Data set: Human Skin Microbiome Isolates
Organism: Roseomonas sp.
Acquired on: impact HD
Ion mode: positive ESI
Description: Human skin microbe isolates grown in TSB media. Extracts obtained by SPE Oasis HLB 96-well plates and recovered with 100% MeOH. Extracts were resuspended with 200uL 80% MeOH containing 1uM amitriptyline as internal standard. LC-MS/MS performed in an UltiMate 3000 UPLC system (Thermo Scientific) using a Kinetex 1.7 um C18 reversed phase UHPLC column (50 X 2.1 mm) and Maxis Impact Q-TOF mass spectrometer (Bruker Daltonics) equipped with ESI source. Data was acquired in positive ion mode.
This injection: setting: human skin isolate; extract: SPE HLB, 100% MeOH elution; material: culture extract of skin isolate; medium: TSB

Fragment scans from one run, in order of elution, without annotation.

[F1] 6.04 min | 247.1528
83.0322 = 70 / 98.0345 = 56 / 120.0568 = 117 / 124.0641 = 999 / 148.0663 = 306 / 149.0691 = 45 / 154.0529 = 168 / 165.0923 = 45

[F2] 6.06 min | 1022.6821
86.0694 = 121 / 199.1634 = 151 / 201.1067 = 127 / 227.1599 = 274 / 229.1048 = 111 / 328.1781 = 133 / 338.2239 = 184 / 342.1962 = 249 / 356.2343 = 99 / 360.2045 = 115 / 441.2664 = 346 / 451.3135 = 180 / 455.2833 = 211 / 459.2793 = 112 / 469.3239 = 230 / 554.3549 = 140 / 564.4014 = 132 / 568.3969 = 110 / 582.4104 = 284 / 583.4117 = 141 / 586.3779 = 112 / 663.4691 = 106 / 667.4413 = 99 / 681.4821 = 191 / 685.4504 = 985 / 686.4561 = 331 / 687.4597 = 137 / 697.4409 = 138 / 699.4646 = 223 / 700.4655 = 103 / 796.5060 = 126 / 909.5998 = 219 / 994.6809 = 97 / 1004.6686 = 138 / 1005.6734 = 98 / 1022.6819 = 999

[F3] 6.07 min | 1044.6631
354.2581 = 5 / 370.2536 = 5 / 800.4883 = 6 / 1041.6405 = 9 / 1044.6647 = 999

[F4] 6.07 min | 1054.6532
86.0686 = 54 / 201.1055 = 67 / 217.1232 = 60 / 227.1607 = 66 / 229.1026 = 72 / 245.1185 = 99 / 326.2336 = 51 / 328.1772 = 74 / 342.1897 = 90 / 352.2391 = 156 / 360.1520 = 56 / 370.2512 = 85 / 441.2686 = 104 / 459.2261 = 203 / 459.2738 = 53 / 460.2206 = 65 / 465.3264 = 189 / 483.3413 = 187 / 484.3528 = 100 / 572.3124 = 100 / 590.3278 = 68 / 596.3765 = 91 / 596.4238 = 118 / 597.4185 = 51 / 614.3796 = 96 / 703.4070 = 670 / 704.4091 = 269 / 705.4081 = 59 / 955.5804 = 86 / 1030.6602 = 58 / 1034.6198 = 76 / 1036.6440 = 102 / 1037.6595 = 78 / 1044.6521 = 82 / 1052.6288 = 999 / 1054.6497 = 497

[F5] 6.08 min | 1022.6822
86.0692 = 119 / 199.1633 = 103 / 201.1069 = 100 / 227.1604 = 267 / 229.1041 = 117 / 245.1723 = 114 / 326.2348 = 88 / 328.1770 = 200 / 338.2241 = 225 / 342.1937 = 141 / 356.2352 = 178 / 360.2048 = 101 / 395.2578 = 98 / 441.2661 = 430 / 442.2702 = 95 / 451.3131 = 216 / 459.2760 = 88 / 469.3241 = 291 / 470.3274 = 78 / 554.3533 = 164 / 564.4005 = 133 / 572.3657 = 86 / 582.4114 = 304 / 583.4136 = 109 / 667.4412 = 95 / 681.4821 = 152 / 685.4509 = 999 / 686.4542 = 387 / 687.4558 = 87 / 697.4409 = 110 / 909.5964 = 142 / 910.6008 = 77 / 994.6843 = 84 / 1004.6708 = 126 / 1005.6761 = 81 / 1022.6826 = 894

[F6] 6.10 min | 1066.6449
498.2564 = 7 / 684.4705 = 10 / 685.4592 = 6 / 724.4622 = 22 / 725.4592 = 11 / 968.6445 = 9 / 1031.6337 = 7 / 1044.6606 = 45 / 1045.6705 = 24 / 1046.6730 = 9 / 1048.6252 = 67 / 1049.6315 = 34 / 1050.6471 = 7 / 1062.6401 = 43 / 1062.7195 = 15 / 1063.6288 = 33 / 1063.7177 = 11 / 1064.6273 = 12 / 1066.6443 = 999

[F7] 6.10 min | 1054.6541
86.0691 = 67 / 217.1220 = 92 / 229.1082 = 106 / 245.1169 = 149 / 245.1719 = 146 / 328.1777 = 147 / 342.1914 = 118 / 344.1873 = 66 / 352.2421 = 316 / 360.1482 = 82 / 370.2516 = 263 / 441.2708 = 108 / 459.2261 = 273 / 459.2792 = 79 / 460.2247 = 85 / 483.2914 = 120 / 483.3415 = 152 / 501.2993 = 79 / 572.3121 = 139 / 596.3774 = 102 / 596.4216 = 124 / 614.3776 = 165 / 677.4349 = 67 / 685.4482 = 68 / 695.4471 = 78 / 703.4101 = 726 / 704.4128 = 220 / 705.4105 = 104 / 713.4613 = 86 / 941.5573 = 70 / 1036.6422 = 129 / 1044.6654 = 999 / 1045.6636 = 658 / 1046.6737 = 133 / 1052.6359 = 417 / 1054.6471 = 619

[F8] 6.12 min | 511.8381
84.0168 = 155 / 86.0692 = 999 / 87.0727 = 93 / 102.0305 = 199 / 135.0948 = 103 / 183.0967 = 144 / 199.1635 = 557 / 201.1054 = 551 / 209.1738 = 389 / 210.1750 = 91 / 213.1424 = 88 / 227.1609 = 635 / 228.1626 = 144 / 229.1034 = 242 / 245.1713 = 225 / 256.2504 = 442 / 257.2535 = 131 / 283.2508 = 425 / 296.1836 = 88 / 310.2262 = 122 / 326.2281 = 123 / 328.1782 = 529 / 329.1794 = 117 / 338.2236 = 310 / 342.1946 = 307 / 356.2342 = 342 / 360.2074 = 130 / 368.3499 = 112 / 395.2606 = 182 / 441.2635 = 279 / 442.2729 = 129 / 451.3165 = 157 / 459.2787 = 96 / 469.3217 = 205 / 509.2298 = 88 / 509.3345 = 110

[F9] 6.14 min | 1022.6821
86.0691 = 129 / 199.1640 = 127 / 201.1067 = 103 / 227.1606 = 302 / 229.1038 = 139 / 245.1722 = 124 / 326.2349 = 89 / 328.1774 = 239 / 338.2240 = 302 / 342.1941 = 165 / 356.2351 = 218 / 360.2049 = 121 / 395.2581 = 99 / 441.2659 = 505 / 442.2693 = 118 / 451.3126 = 260 / 455.2818 = 92 / 459.2775 = 88 / 469.3237 = 342 / 470.3270 = 91 / 554.3533 = 170 / 564.3998 = 154 / 572.3646 = 92 / 582.4101 = 358 / 583.4136 = 121 / 667.4397 = 107 / 681.4814 = 151 / 685.4507 = 999 / 686.4539 = 433 / 687.4559 = 96 / 697.4401 = 117 / 909.5958 = 157 / 994.6865 = 93 / 1004.6702 = 129 / 1005.6756 = 87 / 1022.6813 = 944

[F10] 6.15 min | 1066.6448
685.4625 = 10 / 724.4647 = 14 / 725.4591 = 20 / 729.3904 = 8 / 731.4230 = 9 / 1044.6680 = 42 / 1045.6646 = 22 / 1046.6466 = 9 / 1048.6262 = 55 / 1049.6389 = 47 / 1050.6343 = 24 / 1062.6296 = 15 / 1063.6464 = 10 / 1066.6432 = 999

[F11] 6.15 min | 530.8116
86.0689 = 89 / 270.1287 = 41 / 271.1126 = 39 / 346.2061 = 35 / 359.7164 = 98 / 360.7198 = 60 / 362.1986 = 97 / 362.6923 = 59 / 372.7286 = 227 / 373.2270 = 73 / 381.7233 = 37 / 400.2258 = 42 / 408.7203 = 220 / 409.2213 = 211 / 417.7197 = 60 / 418.2180 = 50 / 418.7275 = 41 / 425.2434 = 42 / 451.7589 = 35 / 474.2640 = 415 / 474.7719 = 219 / 475.2739 = 127 / 510.2565 = 42 / 511.2575 = 53 / 530.8118 = 999

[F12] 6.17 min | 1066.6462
724.4562 = 16 / 725.4622 = 7 / 729.4230 = 13 / 730.4152 = 6 / 968.6526 = 10 / 1030.6400 = 6 / 1044.6638 = 40 / 1045.6676 = 29 / 1046.6528 = 20 / 1048.6337 = 55 / 1049.6404 = 40 / 1050.6366 = 14 / 1062.6326 = 20 / 1063.6329 = 14 / 1066.6456 = 999

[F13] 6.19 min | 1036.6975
86.0689 = 113 / 199.1637 = 115 / 201.1072 = 109 / 227.1607 = 280 / 229.1035 = 154 / 328.1775 = 169 / 342.1914 = 196 / 352.2398 = 193 / 370.2513 = 120 / 441.2654 = 366 / 442.2692 = 117 / 455.2818 = 225 / 459.2770 = 96 / 465.3298 = 172 / 469.3208 = 130 / 483.3393 = 250 / 554.3531 = 132 / 578.4127 = 115 / 582.4105 = 130 / 596.4258 = 237 / 597.4285 = 101 / 685.4501 = 976 / 686.4529 = 393 / 687.4507 = 105 / 695.4952 = 204 / 699.4666 = 264 / 700.4670 = 135 / 711.4569 = 125 / 810.5232 = 118 / 923.6102 = 185 / 924.6052 = 123 / 1018.6861 = 126 / 1019.6860 = 134 / 1032.6525 = 336 / 1033.6571 = 169 / 1036.6976 = 999

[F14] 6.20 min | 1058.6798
707.4404 = 5 / 1044.6582 = 10 / 1045.6713 = 7 / 1058.6796 = 999

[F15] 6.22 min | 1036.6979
86.0694 = 118 / 199.1637 = 115 / 201.1066 = 89 / 227.1603 = 253 / 229.1035 = 129 / 245.1724 = 116 / 326.2345 = 77 / 328.1776 = 207 / 342.1932 = 157 / 352.2397 = 263 / 360.2055 = 117 / 370.2520 = 176 / 395.2588 = 94 / 441.2658 = 433 / 442.2676 = 104 / 455.2810 = 102 / 459.2773 = 81 / 465.3284 = 199 / 483.3393 = 279 / 484.3430 = 82 / 554.3534 = 151 / 572.3637 = 85 / 578.4154 = 130 / 596.4264 = 307 / 597.4291 = 103 / 667.4396 = 96 / 685.4503 = 999 / 686.4532 = 407 / 687.4552 = 86 / 695.4961 = 136 / 711.4554 = 113 / 923.6112 = 144 / 1008.6992 = 84 / 1018.6878 = 137 / 1019.6890 = 82 / 1036.6967 = 960

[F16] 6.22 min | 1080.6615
698.4822 = 8 / 699.5029 = 6 / 729.4141 = 16 / 738.4708 = 13 / 739.4672 = 6 / 949.5795 = 8 / 1036.7238 = 7 / 1052.6613 = 6 / 1058.6108 = 6 / 1058.6812 = 41 / 1059.6782 = 21 / 1060.6866 = 11 / 1062.6481 = 47 / 1063.6488 = 23 / 1064.6600 = 15 / 1076.6415 = 19 / 1077.6443 = 12 / 1078.6467 = 12 / 1080.6608 = 999

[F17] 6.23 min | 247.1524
103.0302 = 81 / 120.0572 = 144 / 124.0634 = 999 / 148.0645 = 276 / 153.0444 = 55 / 154.0520 = 155

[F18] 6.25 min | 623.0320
125.9681 = 34 / 269.9240 = 42 / 287.9360 = 46 / 289.9324 = 69 / 290.9155 = 43 / 291.9266 = 46 / 311.9371 = 33 / 329.9483 = 52 / 331.9434 = 132 / 333.9410 = 36 / 349.9540 = 33 / 351.9535 = 93 / 353.9472 = 39 / 373.9584 = 40 / 391.9660 = 34 / 393.9635 = 218 / 395.9599 = 44 / 413.9726 = 153 / 415.9668 = 131 / 455.9831 = 195 / 457.9781 = 66 / 475.9888 = 237 / 477.9855 = 407 / 540.0040 = 999 / 541.0056 = 98 / 558.0153 = 327 / 623.0316 = 794

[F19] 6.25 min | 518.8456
84.0167 = 329 / 86.0692 = 952 / 102.0292 = 257 / 130.0265 = 321 / 132.0828 = 142 / 135.0963 = 132 / 183.0946 = 145 / 185.1484 = 245 / 199.1629 = 797 / 200.1670 = 179 / 201.1076 = 607 / 213.1432 = 133 / 215.0856 = 212 / 223.1902 = 238 / 227.1600 = 999 / 228.1622 = 225 / 229.1027 = 593 / 240.2168 = 119 / 245.1722 = 219 / 296.1841 = 121 / 324.2409 = 154 / 326.2352 = 139 / 328.1774 = 514 / 342.1961 = 362 / 352.2394 = 505 / 353.2426 = 194 / 370.2541 = 300 / 371.2576 = 129 / 395.2605 = 181 / 396.2557 = 150 / 441.2663 = 505 / 442.2688 = 130 / 455.2780 = 152 / 459.2815 = 103 / 465.3254 = 120 / 483.3366 = 140

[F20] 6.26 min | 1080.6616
441.2608 = 17 / 685.4517 = 45 / 739.4813 = 18 / 1036.6953 = 19 / 1037.6902 = 36 / 1038.7025 = 18 / 1058.6748 = 27 / 1059.6934 = 23 / 1062.6559 = 71 / 1063.6467 = 41 / 1076.6327 = 22 / 1078.6311 = 17 / 1080.6632 = 999

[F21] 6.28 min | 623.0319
269.9248 = 49 / 274.9200 = 37 / 287.9352 = 49 / 289.9327 = 70 / 290.9171 = 41 / 291.9272 = 40 / 329.9501 = 44 / 331.9451 = 123 / 351.9505 = 86 / 353.9490 = 49 / 373.9572 = 49 / 393.9648 = 216 / 413.9709 = 140 / 415.9667 = 143 / 455.9836 = 200 / 457.9813 = 67 / 475.9898 = 238 / 477.9857 = 376 / 478.9799 = 40 / 540.0040 = 999 / 541.0058 = 97 / 558.0153 = 329 / 623.0313 = 907

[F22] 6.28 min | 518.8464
84.0175 = 323 / 86.0693 = 988 / 102.0290 = 412 / 123.0941 = 118 / 130.0269 = 212 / 185.1468 = 149 / 187.0903 = 130 / 199.1632 = 824 / 201.1062 = 634 / 205.1790 = 150 / 215.0888 = 216 / 223.1928 = 212 / 227.1611 = 999 / 228.1647 = 186 / 229.1033 = 380 / 230.1064 = 119 / 245.1696 = 429 / 283.1920 = 121 / 324.2422 = 225 / 326.2353 = 154 / 328.1781 = 519 / 329.1797 = 180 / 342.1932 = 413 / 343.1951 = 148 / 352.2394 = 550 / 353.2418 = 157 / 360.2040 = 141 / 370.2509 = 403 / 371.2544 = 137 / 395.2570 = 183 / 441.2640 = 535 / 442.2756 = 183 / 455.2794 = 230 / 459.2750 = 126 / 465.3294 = 162 / 483.3376 = 205

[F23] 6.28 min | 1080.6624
387.1477 = 17 / 685.4509 = 18 / 686.4534 = 13 / 729.4077 = 12 / 738.4780 = 17 / 739.4777 = 10 / 1036.7039 = 22 / 1058.6816 = 26 / 1059.6826 = 14 / 1062.6418 = 54 / 1063.6423 = 20 / 1064.6526 = 18 / 1076.6731 = 25 / 1077.6663 = 19 / 1080.6616 = 999

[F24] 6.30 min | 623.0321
269.9244 = 45 / 274.9192 = 42 / 287.9381 = 48 / 289.9321 = 73 / 290.9156 = 46 / 291.9278 = 39 / 311.9368 = 38 / 329.9501 = 41 / 331.9443 = 133 / 351.9520 = 99 / 353.9478 = 51 / 373.9562 = 51 / 393.9644 = 225 / 395.9617 = 38 / 413.9703 = 125 / 415.9666 = 137 / 455.9829 = 225 / 457.9798 = 64 / 475.9899 = 222 / 477.9853 = 392 / 540.0043 = 999 / 541.0068 = 101 / 558.0145 = 316 / 623.0314 = 867

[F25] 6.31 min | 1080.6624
698.4803 = 9 / 711.4033 = 8 / 729.4180 = 11 / 730.4201 = 7 / 738.4723 = 29 / 1036.7015 = 8 / 1058.6844 = 31 / 1059.6792 = 22 / 1060.6863 = 8 / 1062.6566 = 50 / 1063.6479 = 36 / 1064.6707 = 12 / 1076.6537 = 8 / 1078.5978 = 8 / 1078.6554 = 8 / 1080.6628 = 999

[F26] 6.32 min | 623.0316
125.9684 = 34 / 204.9576 = 34 / 245.9220 = 34 / 269.9245 = 60 / 274.9203 = 32 / 287.9356 = 48 / 289.9316 = 70 / 290.9145 = 63 / 291.9261 = 48 / 311.9360 = 36 / 329.9464 = 61 / 331.9446 = 150 / 333.9398 = 46 / 349.9569 = 33 / 351.9524 = 97 / 352.9370 = 33 / 353.9474 = 54 / 373.9562 = 47 / 391.9657 = 34 / 393.9649 = 277 / 395.9580 = 46 / 413.9705 = 166 / 415.9659 = 141 / 455.9833 = 227 / 457.9794 = 79 / 475.9887 = 265 / 477.9850 = 389 / 540.0034 = 999 / 541.0071 = 96 / 558.0144 = 355 / 623.0313 = 766

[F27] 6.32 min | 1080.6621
698.4836 = 9 / 729.4152 = 11 / 738.4705 = 26 / 836.4739 = 8 / 1044.6533 = 8 / 1058.6793 = 28 / 1059.6776 = 28 / 1060.7034 = 8 / 1062.6498 = 73 / 1063.6493 = 33 / 1064.6538 = 12 / 1066.6351 = 13 / 1067.6619 = 8 / 1072.7019 = 9 / 1073.7023 = 9 / 1076.7043 = 10 / 1077.6744 = 16 / 1080.6609 = 999

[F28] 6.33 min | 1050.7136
86.0689 = 112 / 199.1630 = 171 / 227.1609 = 323 / 229.1033 = 169 / 245.1728 = 110 / 340.2493 = 95 / 342.1942 = 329 / 352.2399 = 205 / 360.2066 = 105 / 370.2515 = 149 / 437.2678 = 91 / 455.2829 = 514 / 456.2876 = 117 / 465.3290 = 226 / 473.2934 = 131 / 483.3392 = 274 / 484.3425 = 102 / 568.3692 = 161 / 578.4136 = 220 / 586.3831 = 178 / 596.4261 = 334 / 597.4301 = 102 / 681.4554 = 107 / 699.4678 = 999 / 700.4714 = 460 / 709.5132 = 160 / 711.4622 = 98 / 824.5379 = 163 / 937.6284 = 231 / 938.6274 = 141 / 1032.7004 = 139 / 1044.6643 = 176 / 1045.6661 = 95 / 1046.6689 = 814 / 1047.6705 = 424 / 1050.7118 = 832

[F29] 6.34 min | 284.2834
88.0495 = 90 / 102.0654 = 143 / 116.0841 = 110 / 172.1543 = 49 / 284.2820 = 999

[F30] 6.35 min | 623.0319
125.9689 = 53 / 269.9239 = 44 / 287.9362 = 41 / 289.9316 = 85 / 290.9170 = 55 / 291.9277 = 51 / 311.9383 = 52 / 329.9491 = 45 / 331.9443 = 158 / 333.9409 = 46 / 349.9545 = 40 / 351.9516 = 122 / 352.9334 = 33 / 353.9480 = 46 / 373.9558 = 40 / 391.9673 = 36 / 393.9638 = 271 / 395.9603 = 47 / 413.9709 = 158 / 415.9673 = 137 / 455.9826 = 215 / 457.9780 = 74 / 475.9899 = 225 / 477.9847 = 392 / 478.9811 = 46 / 540.0032 = 999 / 541.0075 = 79 / 558.0148 = 333 / 623.0314 = 860
